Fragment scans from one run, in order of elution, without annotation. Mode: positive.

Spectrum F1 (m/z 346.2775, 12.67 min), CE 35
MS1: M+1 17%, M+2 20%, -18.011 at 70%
m/e        Rel. Int.
60.9401    119
75.0257    402
93.0362    725
115.1123   116
117.0724   300
153.8205   121
172.0945   117
304.2293   999
334.0938   119
341.0049   115

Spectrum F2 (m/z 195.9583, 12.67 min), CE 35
m/e        Rel. Int.
68.9535    813
73.0281    885
136.9523   999
146.0808   981

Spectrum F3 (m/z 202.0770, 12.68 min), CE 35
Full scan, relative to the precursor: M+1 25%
m/e        Rel. Int.
52.3728    35
53.0827    31
56.4093    39
59.1119    28
59.7425    30
64.7006    30
65.2471    36
99.5068    34
104.5370   32
119.2098   30
133.8118   32
141.1963   31
172.6685   36
173.4568   86
180.0302   36
202.0770   999

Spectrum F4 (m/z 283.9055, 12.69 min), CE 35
m/e        Rel. Int.
69.9918    501
71.9793    500
89.0594    999
106.9657   577
133.0851   532
239.1488   619
259.8147   518
274.0209   535

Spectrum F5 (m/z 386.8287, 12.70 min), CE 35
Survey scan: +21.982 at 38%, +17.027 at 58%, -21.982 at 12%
m/e        Rel. Int.
87.0436    293
135.8950   300
208.9043   999
237.2473   282
243.2506   263
250.7715   288
266.0283   321
328.1903   260
383.8997   368

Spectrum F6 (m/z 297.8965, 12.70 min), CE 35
m/e        Rel. Int.
87.0436    999
94.9773    342
145.0412   366
201.0129   356

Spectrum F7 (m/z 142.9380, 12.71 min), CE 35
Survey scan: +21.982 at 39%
m/e        Rel. Int.
51.2525    763
53.6359    805
56.7195    747
60.5725    999
63.2268    922
64.6554    865
100.4345   833
101.1690   726
108.2346   739
114.8484   819
123.2976   834

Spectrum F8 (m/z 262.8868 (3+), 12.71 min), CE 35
m/e        Rel. Int.
119.9113   48
140.5454   50
142.9377   328
164.9198   999
172.4627   71
173.4579   273
311.3925   62
348.6114   73
370.6232   83
678.2873   71
760.3549   87

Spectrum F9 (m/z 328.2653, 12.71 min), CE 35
m/e        Rel. Int.
75.0259    249
89.9250    169
93.0361    879
98.9836    999
114.1387   148
115.8749   150
117.0726   527
142.1554   158
158.0201   149
254.8923   198

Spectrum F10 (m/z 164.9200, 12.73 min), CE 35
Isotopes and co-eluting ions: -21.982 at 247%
m/e        Rel. Int.
50.4857    717
60.1631    809
60.6594    777
78.3448    805
79.4775    999
90.9764    896

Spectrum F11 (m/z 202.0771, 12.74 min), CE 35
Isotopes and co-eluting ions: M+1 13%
m/e        Rel. Int.
52.0057    29
102.0907   37
113.1306   31
120.9328   32
202.0769   999

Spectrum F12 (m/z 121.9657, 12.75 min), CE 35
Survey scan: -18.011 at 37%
m/e        Rel. Int.
54.1016    625
56.5346    501
59.2895    548
93.0569    999
93.3057    473
100.8546   501

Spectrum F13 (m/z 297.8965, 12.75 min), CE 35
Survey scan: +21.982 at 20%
m/e        Rel. Int.
79.9086    483
87.0436    999
103.0466   364
105.1117   423
216.1015   438
218.8907   466
218.9054   505
263.0379   482
286.0441   457

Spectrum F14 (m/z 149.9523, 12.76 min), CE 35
m/e        Rel. Int.
51.1846    999
53.0623    994
53.8006    879
57.1419    807
72.9336    891
79.5203    798
87.4811    826

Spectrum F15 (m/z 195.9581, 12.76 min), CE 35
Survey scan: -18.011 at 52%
m/e        Rel. Int.
51.1726    139
54.3389    150
83.2294    145
84.5494    175
106.2428   142
173.4579   999

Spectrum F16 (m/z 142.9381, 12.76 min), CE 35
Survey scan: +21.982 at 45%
m/e        Rel. Int.
52.7879    922
63.3341    751
65.7371    686
70.2215    745
72.2995    896
83.2483    732
83.8419    999
111.4502   713
121.9980   848

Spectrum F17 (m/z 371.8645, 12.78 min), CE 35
m/e        Rel. Int.
74.8756    480
74.9497    472
82.0284    461
89.0591    697
109.9117   587
120.0239   473
154.1356   477
154.9113   482
232.1281   480
274.8809   999
305.0427   558

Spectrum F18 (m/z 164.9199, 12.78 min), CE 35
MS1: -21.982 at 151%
m/e        Rel. Int.
78.0773    778
79.0688    830
97.0225    875
106.0251   746
164.9202   999

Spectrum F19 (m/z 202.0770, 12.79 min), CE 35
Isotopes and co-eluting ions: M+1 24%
m/e        Rel. Int.
55.0129    35
72.9829    29
146.9598   31
155.0851   33
155.1362   30
202.0769   999

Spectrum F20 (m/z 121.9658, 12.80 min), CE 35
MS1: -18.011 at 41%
m/e        Rel. Int.
53.0466    589
80.0491    675
93.0569    700
94.0646    999
105.0192   566

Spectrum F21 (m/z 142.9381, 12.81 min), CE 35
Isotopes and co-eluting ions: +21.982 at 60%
m/e        Rel. Int.
75.9975    876
92.8973    875
114.0852   999
118.9665   915
132.1309   982

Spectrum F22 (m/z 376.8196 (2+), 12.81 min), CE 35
m/e        Rel. Int.
86.4050    135
88.2239    126
104.1964   158
105.5229   153
117.1527   157
121.4642   157
127.1434   174
134.0488   184
142.9382   278
145.1594   209
173.4570   999
173.4668   469
173.4942   234
180.2966   203
190.4467   207
213.6154   222
214.4001   225
226.7075   210
237.4721   202
258.5672   208
296.8626   649
335.8666   234
453.7939   285
621.4551   253

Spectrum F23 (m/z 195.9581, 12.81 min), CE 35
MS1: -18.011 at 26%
m/e        Rel. Int.
61.0721    783
89.0592    999
116.9576   758
179.8690   749
181.1367   702

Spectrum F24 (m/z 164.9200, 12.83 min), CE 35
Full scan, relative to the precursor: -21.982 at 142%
m/e        Rel. Int.
58.9382    660
59.0489    740
62.0939    603
164.9199   999

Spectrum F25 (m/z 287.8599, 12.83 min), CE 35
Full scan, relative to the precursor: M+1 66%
m/e        Rel. Int.
79.0294    999
90.9742    958
96.1026    932
166.1718   921
228.1735   983
267.8986   994

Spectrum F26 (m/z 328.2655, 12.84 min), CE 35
m/e        Rel. Int.
75.0257    402
75.0280    170
79.0472    140
83.0079    145
89.0592    168
93.0362    868
98.9836    999
117.0726   308
133.0847   202
137.8748   149
304.2285   185

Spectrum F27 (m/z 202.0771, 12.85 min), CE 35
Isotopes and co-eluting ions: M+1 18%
m/e        Rel. Int.
52.9433    28
94.9648    27
102.0909   38
116.0782   33
202.0769   999

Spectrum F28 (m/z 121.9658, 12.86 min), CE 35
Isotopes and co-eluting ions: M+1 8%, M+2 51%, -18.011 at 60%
m/e        Rel. Int.
62.9287    831
82.0558    623
93.0568    999
94.0646    987

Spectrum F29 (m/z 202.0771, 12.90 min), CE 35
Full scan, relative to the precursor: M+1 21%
m/e        Rel. Int.
87.9115    34
163.8246   29
202.0769   999

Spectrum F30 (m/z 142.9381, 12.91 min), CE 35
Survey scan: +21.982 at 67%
m/e        Rel. Int.
51.7734    999
53.2085    930
53.4527    731
59.3323    750
64.5080    816
66.1814    906
73.9278    756
78.5853    861
93.5951    780
100.2414   848

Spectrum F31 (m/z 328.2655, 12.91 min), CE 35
m/e        Rel. Int.
75.0256    420
89.0592    234
93.0361    579
98.9837    999
110.9265   146
117.0725   334
163.8720   175
216.2108   175

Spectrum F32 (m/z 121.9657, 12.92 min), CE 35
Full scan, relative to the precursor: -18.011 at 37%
m/e        Rel. Int.
87.9012    477
94.0648    999
111.1310   664

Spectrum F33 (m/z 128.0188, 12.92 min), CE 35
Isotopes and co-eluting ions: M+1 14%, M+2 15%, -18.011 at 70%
m/e        Rel. Int.
59.0211    999
72.9373    908
74.9445    876
95.9986    922

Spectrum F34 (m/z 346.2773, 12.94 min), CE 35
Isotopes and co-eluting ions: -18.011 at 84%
m/e        Rel. Int.
60.9727    151
67.9436    147
75.0256    435
93.0361    999
116.0518   156
117.0724   296
174.1911   120
203.9356   137
211.0047   123
286.2176   174
301.7381   121
304.2293   933

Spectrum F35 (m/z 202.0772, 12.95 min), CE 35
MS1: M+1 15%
m/e        Rel. Int.
53.0574    33
55.0613    46
143.9922   35
202.0770   999

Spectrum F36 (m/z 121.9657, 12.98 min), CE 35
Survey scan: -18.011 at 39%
m/e        Rel. Int.
61.0928    627
80.0491    999
93.0568    875
94.0647    986
94.1141    649

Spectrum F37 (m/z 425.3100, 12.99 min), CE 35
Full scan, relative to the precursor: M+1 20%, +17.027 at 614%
m/e        Rel. Int.
87.9756    999
89.8701    789
214.1805   991
299.3381   841
379.3577   880

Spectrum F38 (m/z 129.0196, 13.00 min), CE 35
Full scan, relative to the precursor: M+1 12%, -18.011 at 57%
m/e        Rel. Int.
50.2176    885
52.5360    892
56.3455    899
62.1825    932
63.5868    879
71.1436    945
102.6193   929
106.2011   999
112.4397   976
114.0381   947

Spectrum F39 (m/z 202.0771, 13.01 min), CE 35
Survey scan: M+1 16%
m/e        Rel. Int.
59.0595    35
66.9029    33
99.9358    32
102.0910   40
108.0798   38
195.7884   35
202.0770   999

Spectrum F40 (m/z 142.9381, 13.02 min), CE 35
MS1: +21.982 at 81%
m/e        Rel. Int.
51.5688    801
51.8099    743
55.5452    999
60.7846    733
60.9815    766
68.6325    810
97.2784    815
102.6936   685
105.3068   794
109.3862   773
130.5695   763
136.1093   743

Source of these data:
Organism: Homo sapiens
MS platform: Obitrap ID-X Tribrid
Decomposition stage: Fresh
Time: 2-10 days (fresh, pre-placement)
Method: HILIC, positive ESI, metabolomics
Clinical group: deceased body donor
Material: tibial bone
Data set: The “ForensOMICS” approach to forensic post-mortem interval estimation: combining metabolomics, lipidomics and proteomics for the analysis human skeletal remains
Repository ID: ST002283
